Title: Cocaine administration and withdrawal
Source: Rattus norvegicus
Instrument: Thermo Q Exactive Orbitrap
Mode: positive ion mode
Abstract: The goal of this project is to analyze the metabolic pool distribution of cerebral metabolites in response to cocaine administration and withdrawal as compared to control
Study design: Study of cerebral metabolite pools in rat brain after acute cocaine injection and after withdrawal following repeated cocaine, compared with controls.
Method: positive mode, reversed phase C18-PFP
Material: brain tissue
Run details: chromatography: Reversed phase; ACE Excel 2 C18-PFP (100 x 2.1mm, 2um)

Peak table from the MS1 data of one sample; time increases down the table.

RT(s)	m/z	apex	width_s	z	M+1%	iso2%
39	761.3	4.0e4	3	-	-	-
39	772.6	4.0e4	3	-	-	-
39	781.1	3.9e4	2	-	-	-
39	789.0	3.9e4	3	-	-	-
39	681.3	3.9e4	4	-	-	-
39	745.0	3.8e4	4	-	-	-
39	545.8	3.7e4	2	-	-	-
39	548.0	3.6e4	4	-	-	-
39	427.8	3.6e4	3	-	-	-
39	652.7	3.5e4	4	-	-	-
39	536.7	3.5e4	3	-	-	-
39	566.8	3.2e4	7	-	-	-
39	364.7	3.2e4	3	-	-	-
39	719.9	3.1e4	5	-	-	-
39	851.4	3.1e4	5	-	-	-
39	960.4	2.8e4	3	-	-	-
39	881.5	8.1e4	3	-	-	-
39	946.2	7.8e4	2	1	66	-
39	976.1	7.4e4	4	1	52	-
39	992.5	7.3e4	4	-	-	-
39	764.3	7.2e4	2	-	-	-
39	879.9	7.1e4	3	-	-	-
39	982.9	6.9e4	2	-	-	-
39	963.9	6.5e4	2	-	-	-
39	968.3	6.3e4	4	-	-	-
39	201.2	6.2e4	3	-	-	-
39	224.2	6.2e4	3	-	-	-
39	203.1	5.8e4	2	-	-	-
39	914.0	5.8e4	3	-	-	-
39	778.9	5.8e4	2	-	-	-
39	768.6	5.6e4	4	-	-	-
39	841.6	5.5e4	3	-	-	-
39	315.8	5.5e4	2	-	-	-
39	835.6	5.3e4	3	1	70	-
39	935.4	5.2e4	3	-	-	-
39	569.6	4.7e4	3	-	-	-
39	809.6	4.7e4	3	-	-	-
39	725.8	4.1e4	4	-	-	-
39	860.5	3.9e4	5	-	-	-
39	591.1	3.9e4	3	-	-	-
